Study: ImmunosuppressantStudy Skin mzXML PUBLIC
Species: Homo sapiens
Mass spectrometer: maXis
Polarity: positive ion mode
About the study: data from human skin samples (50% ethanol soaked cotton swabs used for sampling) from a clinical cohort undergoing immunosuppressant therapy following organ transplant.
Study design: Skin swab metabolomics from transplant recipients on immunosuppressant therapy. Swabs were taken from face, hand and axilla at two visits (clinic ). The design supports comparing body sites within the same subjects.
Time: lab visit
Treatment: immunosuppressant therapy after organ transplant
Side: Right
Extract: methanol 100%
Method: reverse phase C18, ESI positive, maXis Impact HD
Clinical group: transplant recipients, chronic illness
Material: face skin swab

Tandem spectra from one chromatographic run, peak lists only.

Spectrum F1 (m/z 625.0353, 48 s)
622.029 100;
623.031 33;
540.005 14;
477.988 6;
558.017 6;
475.994 5;
455.987 4;
393.971 4;
541.008 4

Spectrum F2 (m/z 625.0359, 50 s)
622.029 100;
623.031 33;
540.005 13;
477.991 6;
558.016 6;
393.971 4;
541.009 4;
415.971 3;
455.988 3;
413.976 3

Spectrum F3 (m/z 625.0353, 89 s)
622.028 100;
623.031 35;
540.006 16;
477.989 7;
558.015 7;
393.970 5;
475.992 4;
455.987 4;
413.978 3;
541.007 3

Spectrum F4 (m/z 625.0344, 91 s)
622.029 100;
623.031 35;
540.006 17;
477.989 8;
558.015 6;
541.008 5;
393.971 4;
413.977 4;
475.993 4;
455.988 4

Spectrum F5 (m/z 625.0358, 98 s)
622.029 100;
623.031 35;
540.004 14;
477.988 6;
558.017 5;
393.971 4;
455.988 4;
541.008 3

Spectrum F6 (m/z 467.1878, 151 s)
467.187 100;
449.177 11;
151.042 8;
139.047 7;
450.177 7;
251.127 6;
287.125 6;
91.054 6;
339.113 6;
282.078 6;
303.101 5;
347.105 5;
184.077 5;
273.070 5;
144.101 4;
451.224 4;
225.111 4;
141.057 4;
187.074 4;
360.209 4;
267.088 4;
207.133 4

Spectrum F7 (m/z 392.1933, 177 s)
260.151 100;
177.091 23;
167.071 16;
261.152 15;
193.087 9;
256.111 9;
172.062 8;
175.080 7;
392.188 7;
83.052 6;
194.089 6;
193.053 5;
130.081 5;
113.103 4;
165.098 4;
122.076 4;
260.196 4;
326.060 4;
245.141 4;
111.081 4;
168.111 4;
125.096 4

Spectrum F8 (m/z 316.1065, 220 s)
107.050 100;
133.065 48;
105.071 16;
134.068 14;
107.088 9;
149.059 9;
108.053 8;
115.058 7;
157.024 7;
279.149 7;
95.051 6;
98.978 6;
117.068 6;
200.049 6;
131.053 6;
137.098 6;
143.001 6;
91.058 6;
109.067 6;
188.070 6;
119.089 5;
132.087 5

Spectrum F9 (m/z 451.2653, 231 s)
451.267 100;
449.254 34;
333.164 16;
293.176 10;
393.228 9;
147.118 8;
163.109 8;
217.121 8;
184.073 8;
207.097 8;
261.171 8;
433.212 7;
167.069 7;
431.240 7;
433.262 7;
391.186 6;
107.053 6;
179.112 6;
123.122 6;
391.265 6;
241.076 6;
101.065 6

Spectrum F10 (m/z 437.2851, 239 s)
437.286 100;
435.266 74;
419.274 19;
309.164 10;
155.105 10;
109.103 9;
279.132 9;
377.223 9;
212.069 8;
271.106 7;
420.284 7;
181.088 7;
300.193 7;
187.107 6;
245.055 6;
97.032 6;
81.033 6;
99.083 6;
159.080 6;
335.188 6;
222.103 6;
213.100 6

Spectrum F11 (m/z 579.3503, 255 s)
579.351 100;
577.334 78;
267.158 30;
461.248 28;
463.267 27;
465.278 23;
184.072 22;
577.280 21;
193.118 19;
379.206 18;
211.171 16;
519.285 16;
217.162 14;
464.264 14;
107.089 13;
447.260 13;
137.098 13;
376.219 12;
523.316 12;
353.145 12;
209.225 12;
334.165 12

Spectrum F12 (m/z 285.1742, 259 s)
107.050 100;
160.062 14;
204.052 13;
105.069 13;
198.077 12;
108.053 10;
199.073 10;
152.066 9;
165.040 9;
125.096 8;
161.045 8;
133.068 8;
175.048 8;
111.078 7;
193.039 7;
204.146 7;
134.982 7;
205.060 7;
136.034 7;
137.098 7;
154.126 7;
159.077 7

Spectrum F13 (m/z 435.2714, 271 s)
435.272 100;
227.127 18;
433.220 17;
433.258 16;
245.138 10;
215.025 9;
125.098 9;
189.109 9;
377.224 8;
402.132 8;
197.106 7;
333.202 7;
109.034 6;
131.091 6;
349.179 6;
417.261 6;
151.112 6;
201.076 6;
123.085 5;
213.036 5;
293.144 5;
403.123 5

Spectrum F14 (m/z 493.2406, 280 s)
493.240 100;
249.108 97;
305.136 48;
107.087 21;
171.098 15;
133.105 13;
119.087 13;
189.113 13;
267.121 11;
250.112 11;
159.115 11;
491.302 11;
211.097 11;
215.101 11;
121.100 10;
301.145 10;
183.100 10;
306.141 10;
197.117 9;
230.089 9;
253.090 9;
131.084 9

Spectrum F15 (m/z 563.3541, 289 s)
563.354 100;
561.341 62;
227.129 30;
189.117 17;
125.100 17;
217.145 15;
447.267 13;
507.292 11;
209.108 11;
169.086 10;
445.255 10;
545.328 10;
139.077 10;
191.069 10;
252.165 10;
197.089 10;
267.160 9;
397.224 9;
513.319 9;
213.108 9;
355.173 9;
335.220 9

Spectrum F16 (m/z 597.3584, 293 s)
597.358 100;
595.343 26;
125.099 7;
245.067 7;
215.107 7;
595.283 7;
581.351 7;
109.064 7;
335.184 6;
250.152 6;
351.180 6;
121.101 6;
195.136 6;
353.233 6;
409.181 6;
295.194 6;
281.185 6;
124.122 5;
141.116 5;
351.150 5;
407.197 5;
409.223 5

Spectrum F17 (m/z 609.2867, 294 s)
609.287 100;
423.196 20;
421.182 18;
435.199 16;
607.338 15;
209.080 14;
289.179 11;
154.121 9;
449.220 8;
197.081 8;
141.091 8;
412.243 8;
99.078 7;
125.095 7;
211.097 7;
231.127 7;
209.133 7;
433.246 7;
249.148 7;
424.196 6;
157.102 6;
189.110 6

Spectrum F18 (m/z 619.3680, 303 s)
540.005 100;
477.988 46;
558.014 34;
455.985 29;
393.970 28;
475.992 26;
331.954 20;
413.977 19;
227.127 14;
351.959 14;
415.973 13;
541.007 10;
289.946 9;
457.981 9;
353.959 8;
329.964 8;
617.366 8;
204.975 7;
290.927 7;
333.950 7;
269.938 7;
291.939 7

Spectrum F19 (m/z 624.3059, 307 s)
622.028 100;
540.005 12;
477.989 6;
558.016 5;
475.994 4;
455.985 3;
393.971 3

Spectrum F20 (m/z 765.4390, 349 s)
765.436 100;
227.128 19;
763.426 18;
437.217 17;
211.095 14;
351.216 13;
577.332 11;
184.078 10;
336.159 9;
578.337 9;
249.108 9;
367.202 8;
249.148 8;
297.240 8;
205.124 8;
607.331 8;
420.247 8;
425.245 7;
331.284 7;
436.294 7;
352.223 7;
435.195 7

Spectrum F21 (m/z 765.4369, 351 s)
765.436 100;
763.412 24;
351.215 18;
227.127 16;
577.336 16;
184.074 14;
275.202 14;
437.217 12;
189.113 11;
273.181 10;
293.208 10;
228.143 9;
245.139 9;
211.095 8;
146.097 7;
352.220 7;
159.090 7;
375.235 7;
438.223 7;
163.114 7;
351.113 7;
337.188 7

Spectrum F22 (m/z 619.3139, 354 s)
540.005 100;
558.018 46;
477.989 38;
475.994 27;
619.310 24;
455.989 22;
413.975 22;
393.971 20;
351.961 17;
415.973 13;
331.956 13;
457.985 13;
248.981 12;
333.947 12;
541.009 12;
289.945 11;
227.127 9;
274.926 9;
329.958 7;
269.937 7;
248.917 7;
559.021 6

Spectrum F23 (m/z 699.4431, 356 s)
699.442 100;
697.425 14;
605.426 8;
227.128 6;
243.143 6;
387.247 6;
401.211 5;
107.088 5;
246.193 5;
221.120 5;
353.280 4;
165.091 4;
207.173 4;
510.354 4;
125.098 4;
257.233 4;
249.143 4;
443.199 4;
293.211 4;
606.417 4;
131.087 4;
187.147 4

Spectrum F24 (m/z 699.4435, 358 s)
699.441 100;
697.416 20;
605.423 10;
189.123 6;
167.067 6;
107.087 6;
221.154 5;
231.141 5;
371.160 5;
337.185 5;
131.089 5;
435.328 5;
227.129 5;
444.258 4;
111.050 4;
149.094 4;
182.101 4;
507.349 4;
680.402 4;
440.271 4;
109.063 4;
109.100 4

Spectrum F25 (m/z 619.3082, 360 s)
540.005 100;
477.988 39;
558.017 37;
619.307 32;
475.994 27;
393.968 24;
413.973 21;
415.969 15;
455.984 15;
289.945 14;
331.954 12;
351.961 11;
333.943 8;
267.944 7;
397.220 7;
391.978 7;
227.129 7;
311.946 7;
541.009 6;
457.981 6;
265.944 6;
394.970 6

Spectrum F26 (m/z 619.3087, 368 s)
540.005 100;
619.309 52;
477.990 44;
558.016 28;
393.970 19;
455.988 17;
475.994 15;
413.977 13;
331.954 13;
415.971 10;
289.943 10;
541.003 7;
353.955 7;
227.131 7;
373.964 7;
351.956 7;
309.948 6;
291.940 6;
329.959 6;
311.943 6;
125.096 5;
371.966 5

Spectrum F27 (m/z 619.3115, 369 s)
540.005 100;
477.989 39;
619.310 38;
558.021 32;
475.994 29;
393.972 19;
455.987 18;
331.951 15;
351.963 15;
415.973 13;
333.951 12;
413.976 10;
329.959 9;
541.004 8;
189.112 7;
269.938 6;
411.984 5;
227.128 5;
289.941 5;
353.960 5;
373.963 5;
125.991 5

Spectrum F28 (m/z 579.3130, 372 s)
579.313 100;
209.078 39;
391.209 30;
577.331 27;
393.226 25;
435.202 19;
301.137 14;
576.317 14;
189.111 11;
394.217 10;
137.097 10;
125.094 9;
235.134 9;
392.222 9;
210.081 9;
249.110 9;
286.282 9;
309.242 9;
315.192 9;
156.952 8;
109.094 8;
135.079 8

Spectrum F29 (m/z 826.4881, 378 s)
313.273 100;
245.139 96;
227.127 91;
483.369 41;
189.115 26;
314.278 23;
125.097 20;
484.370 17;
246.142 11;
184.073 9;
228.130 9;
97.103 8;
190.115 7;
409.284 5;
247.142 5;
171.105 5;
109.101 4;
449.217 4;
145.053 4;
108.090 4;
191.119 4;
235.130 4

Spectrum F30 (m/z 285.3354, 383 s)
285.331 100;
95.084 15;
133.105 15;
196.070 13;
130.961 12;
139.115 12;
157.082 12;
141.072 11;
149.132 11;
209.162 11;
282.349 11;
79.054 10;
233.070 9

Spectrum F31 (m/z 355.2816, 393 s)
355.282 100;
353.349 15;
95.092 9;
177.089 9;
107.085 9;
148.121 8;
209.182 8;
341.239 8;
131.088 7;
353.262 5;
319.268 5;
310.320 5;
321.271 5;
324.336 5

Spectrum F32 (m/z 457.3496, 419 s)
457.350 100;
145.102 13;
315.227 10;
213.111 9;
131.084 9;
173.137 9;
197.128 8;
99.079 8;
139.092 8;
281.192 8;
121.100 8;
215.151 8;
195.031 7;
209.072 7;
138.021 7;
185.134 7;
199.096 7;
147.100 7;
203.110 7;
253.109 7;
266.155 7;
107.083 7

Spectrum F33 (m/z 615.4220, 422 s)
615.423 100;
173.092 14;
155.106 11;
125.095 11;
177.087 11;
337.280 11;
345.202 11;
175.150 9;
145.109 9;
212.112 9;
162.073 9;
201.164 9;
311.295 9;
112.003 8;
117.073 8;
303.213 8;
217.075 8;
275.171 8;
376.231 8;
189.120 7;
298.285 7;
316.144 7

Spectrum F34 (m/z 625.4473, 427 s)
622.029 100;
623.031 40;
540.004 15;
437.339 6;
541.008 6;
477.989 6;
558.015 5;
393.973 5;
413.977 4;
311.290 4;
478.996 4;
289.944 4;
475.999 3;
331.954 3;
419.330 3

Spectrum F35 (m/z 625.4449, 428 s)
622.028 100;
623.031 44;
540.003 15;
477.992 7;
541.008 6;
419.327 5;
393.975 5;
437.338 4;
455.988 4;
215.143 3;
394.976 3;
415.967 3;
229.158 3;
558.016 3;
121.066 3

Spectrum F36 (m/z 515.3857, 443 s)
515.389 100;
139.076 9;
227.122 9;
125.101 9;
311.259 8;
313.273 8;
101.073 7;
109.103 6;
127.073 6;
203.035 6;
161.055 6;
283.119 5;
95.049 5;
96.089 5;
499.325 5;
325.277 5;
149.099 5;
169.109 5;
191.162 5;
194.009 5;
201.040 5;
165.163 5

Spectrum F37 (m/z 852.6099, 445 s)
852.609 100;
849.549 7;
184.075 3;
335.236 3;
848.537 3;
850.511 3;
850.983 3;
391.277 3;
293.212 3;
429.301 3;
311.296 3;
89.062 2;
227.128 2;
331.691 2;
379.211 2;
265.246 2;
470.331 2;
159.138 2;
199.099 2;
167.111 2;
107.086 2;
259.209 2

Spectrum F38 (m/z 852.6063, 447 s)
852.608 100;
849.533 3;
848.584 2;
225.114 2;
173.152 2;
850.547 2;
665.380 2;
542.364 2;
508.337 2;
551.428 2;
123.120 2;
307.195 2;
471.350 2;
209.015 2;
234.197 2;
91.054 2;
109.032 2;
110.108 2;
184.074 2;
231.172 2;
398.225 2;
848.643 2

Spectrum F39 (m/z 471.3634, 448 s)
471.364 100;
191.183 16;
95.086 10;
313.270 9;
123.120 9;
177.092 8;
113.059 8;
109.104 8;
247.141 8;
134.102 7;
455.345 7;
173.100 7;
131.087 7;
171.177 7;
217.110 7;
125.058 7;
147.117 7;
243.199 7;
314.281 7;
135.120 6;
173.129 6;
175.146 6

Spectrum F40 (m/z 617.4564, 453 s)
617.460 100;
615.420 23;
477.984 23;
540.005 19;
317.172 18;
318.170 16;
456.005 15;
269.188 13;
173.134 12;
209.114 12;
427.351 12;
99.045 11;
173.097 11;
279.189 11;
319.195 11;
415.234 11;
139.045 11;
241.194 10;
84.044 10;
205.124 10;
575.396 10;
155.144 10

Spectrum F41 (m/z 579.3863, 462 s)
579.388 100;
577.389 23;
545.343 20;
267.122 14;
313.273 10;
289.107 8;
323.145 8;
145.066 7;
156.115 7;
183.110 6;
185.126 6;
523.345 6;
151.110 6;
119.087 6;
179.105 6;
207.102 6;
290.220 6;
99.043 5;
233.078 5;
283.270 5;
492.266 5;
153.092 5

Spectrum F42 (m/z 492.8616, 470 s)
173.151 100;
117.091 89;
147.076 73;
447.293 71;
429.277 70;
487.318 69;
456.391 66;
389.253 62;
313.202 61;
293.135 57;
311.217 55;
209.078 53;
197.137 47;
313.272 43;
123.124 42;
332.213 41;
373.244 41;
327.212 40;
377.205 40;
91.062 38;
231.203 38;
369.257 38

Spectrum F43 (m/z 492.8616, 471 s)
163.149 100;
175.137 92;
181.085 82;
115.075 81;
447.300 79;
115.114 74;
117.092 70;
311.223 70;
173.158 67;
371.240 66;
270.333 58;
487.325 58;
387.276 52;
147.119 51;
449.369 51;
382.308 49;
429.285 49;
485.336 49;
138.105 48;
181.058 48;
235.155 48;
273.164 48

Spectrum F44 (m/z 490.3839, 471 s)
115.073 100;
173.151 95;
233.177 67;
255.153 62;
85.095 56;
97.103 56;
327.293 56;
147.122 53;
109.105 46;
349.135 46;
287.148 44;
387.203 43;
135.116 42;
217.142 42;
377.209 42;
338.306 41;
353.195 41;
369.273 41;
104.087 39;
173.011 39;
272.843 39;
93.066 38

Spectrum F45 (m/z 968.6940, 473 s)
968.689 100;
227.207 17;
538.380 14;
965.596 13;
493.345 11;
469.252 11;
965.696 11;
963.717 10;
105.070 10;
559.343 10;
492.338 9;
281.099 9;
155.105 9;
295.186 9;
537.376 9;
537.589 9;
110.106 8;
207.145 8;
275.206 8;
495.340 8;
661.466 8;
171.122 8

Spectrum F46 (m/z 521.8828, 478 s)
173.155 100;
117.092 90;
291.218 73;
519.343 73;
445.312 66;
520.325 64;
115.110 61;
176.110 60;
311.216 60;
329.237 54;
371.244 54;
387.275 53;
115.074 51;
485.339 50;
487.332 50;
133.085 49;
149.131 48;
123.113 46;
319.196 46;
234.170 45;
145.105 44;
139.043 43

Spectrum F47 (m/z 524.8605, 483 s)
524.863 100;
522.590 20;
173.153 13;
167.105 12;
209.116 10;
485.337 9;
522.394 8;
145.102 7;
332.213 7;
313.899 7;
149.103 6;
191.105 6;
523.350 6;
238.114 6;
121.099 6;
429.288 6;
327.212 6;
147.083 6;
153.129 5;
163.112 5;
99.043 5;
135.121 5

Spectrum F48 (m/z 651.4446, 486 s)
651.446 100;
649.436 58;
211.092 19;
197.078 19;
395.204 18;
477.357 16;
199.168 15;
227.205 14;
491.336 13;
223.134 12;
184.075 12;
421.226 12;
463.331 12;
107.087 11;
335.269 11;
337.168 11;
109.103 10;
227.127 10;
465.347 10;
111.082 10;
125.067 9;
145.105 9

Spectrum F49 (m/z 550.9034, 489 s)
549.374 100;
173.154 93;
115.112 50;
117.093 48;
371.240 38;
209.079 30;
311.217 28;
231.196 27;
505.338 23;
133.086 21;
369.262 21;
427.299 21;
174.158 20;
485.350 20;
255.160 19;
149.096 19;
447.292 18;
430.282 18;
124.085 17;
329.233 17;
548.390 17

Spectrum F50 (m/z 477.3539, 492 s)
477.352 100;
107.088 14;
189.092 11;
475.411 11;
95.088 9;
105.070 9;
281.129 8;
459.332 8;
183.955 8;
147.102 7;
137.002 7;
335.218 7;
129.090 7;
133.103 7;
151.149 7;
181.088 7;
265.175 7;
475.659 7;
121.102 6;
475.348 5

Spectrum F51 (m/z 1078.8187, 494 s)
173.154 100;
1078.820 64;
231.197 61;
115.112 52;
175.131 32;
117.093 32;
174.155 23;
289.237 20;
175.166 15;
291.219 14;
232.196 11;
116.113 11;
233.176 11;
426.348 10;
159.140 10;
549.377 8;
114.099 8;
439.313 7;
1062.782 7;
115.075 7;
632.213 7;
1076.737 7

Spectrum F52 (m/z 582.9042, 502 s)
582.904 100;
173.156 7;
167.108 3;
115.114 3;
275.166 3;
117.092 2;
563.374 2;
429.280 2;
505.332 2;
293.176 2;
311.219 2;
427.307 2;
231.195 2;
445.319 2;
369.264 2;
371.240 2;
255.153 2;
174.158 2;
257.152 2;
581.392 2;
137.100 1;
389.252 1

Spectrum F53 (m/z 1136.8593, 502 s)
173.154 100;
1136.858 53;
115.113 42;
231.196 31;
117.092 20;
175.134 9;
289.238 8;
233.176 6;
159.138 6;
174.158 6;
347.277 5;
115.077 4;
232.199 4;
116.116 3;
173.118 3;
234.181 3;
473.358 3;
99.078 3

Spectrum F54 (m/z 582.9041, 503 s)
582.903 100;
173.154 13;
115.113 4;
117.094 4;
369.261 4;
371.238 3;
183.100 3;
563.371 3;
429.281 3;
372.241 2;
155.109 2;
165.090 2;
135.079 2;
311.218 2;
111.082 2;
427.302 2;
503.352 2;
174.159 2;
293.176 2;
504.361 2;
139.075 2;
196.112 2

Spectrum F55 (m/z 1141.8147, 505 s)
1141.813 100;
633.432 17;
173.153 12;
1137.868 11;
533.379 10;
115.114 8;
1139.762 8;
631.430 7;
635.485 7;
559.336 7;
152.014 6;
1137.770 6;
195.108 6;
477.355 6;
691.343 6;
1138.737 6;
511.301 6;
595.158 6;
239.130 6;
477.235 6;
479.370 5;
141.095 5

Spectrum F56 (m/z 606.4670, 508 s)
173.155 100;
117.091 45;
115.111 40;
231.195 36;
233.175 26;
174.156 23;
313.198 19;
311.218 18;
175.132 16;
429.282 16;
387.268 14;
563.377 13;
372.241 12;
389.247 12;
371.240 11;
369.260 11;
445.309 9;
115.074 9;
99.080 9;
487.314 8;
427.300 8;
289.241 8

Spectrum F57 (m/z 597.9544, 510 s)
173.154 100;
117.092 82;
115.113 73;
175.133 39;
371.240 29;
231.196 24;
311.220 24;
429.286 24;
485.345 23;
445.316 22;
543.380 21;
233.176 20;
411.362 20;
423.360 19;
174.157 19;
487.316 16;
369.258 16;
427.303 15;
313.198 14;
430.281 14;
503.353 13;
116.117 12

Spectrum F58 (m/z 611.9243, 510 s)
611.925 100;
173.154 9;
429.280 4;
115.113 4;
369.259 3;
311.221 3;
174.158 2;
371.244 2;
485.342 2;
117.093 2;
231.195 2;
411.362 2;
389.249 2;
487.322 2;
445.307 2;
387.272 2;
255.155 2;
543.385 1;
372.243 1;
313.200 1;
563.376 1

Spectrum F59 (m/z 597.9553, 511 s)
173.154 100;
117.092 63;
115.112 34;
175.134 26;
387.268 23;
429.282 22;
311.217 18;
231.193 18;
174.157 17;
233.175 16;
369.262 14;
255.157 14;
487.328 14;
427.303 12;
371.241 11;
543.382 11;
485.341 11;
232.203 10;
503.353 10;
101.099 10;
189.150 9;
445.312 9

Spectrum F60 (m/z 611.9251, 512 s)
611.924 100;
173.154 6;
117.091 3;
115.113 3;
369.262 3;
231.194 3;
487.325 2;
427.301 2;
429.284 2;
411.361 2;
174.157 2;
505.336 2;
371.241 2;
116.116 2;
601.430 2;
387.268 2;
563.377 1;
311.219 1;
389.246 1;
445.318 1;
447.290 1;
485.348 1

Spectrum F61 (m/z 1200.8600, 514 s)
1200.860 100;
174.158 8;
115.112 5;
1197.913 5;
1198.711 4;
1198.785 4;
116.092 3;
139.111 3;
291.249 3;
903.173 3;
95.049 3;
416.305 3;
720.511 3;
173.153 3;
379.200 3;
125.003 3;
665.459 3;
876.566 3;
1198.934 3;
190.154 3;
605.478 3;
637.462 3

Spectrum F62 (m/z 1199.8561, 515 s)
1199.860 100;
173.154 11;
231.193 9;
574.412 8;
1195.911 8;
1197.700 6;
477.236 6;
227.163 6;
701.005 6;
115.113 6;
151.107 6;
561.367 5;
395.372 5;
651.468 5;
563.367 5;
603.473 5;
176.081 5;
475.221 5;
563.237 5;
1196.901 5;
97.101 5;
349.253 5

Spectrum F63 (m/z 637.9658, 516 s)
117.091 100;
173.153 90;
175.132 58;
635.453 50;
429.286 48;
636.430 48;
231.194 45;
115.113 45;
427.302 38;
485.349 29;
371.236 27;
311.298 27;
311.219 26;
621.423 24;
115.077 23;
505.326 23;
635.438 23;
334.205 21;
634.440 21;
313.274 21;
503.351 20;
209.080 19
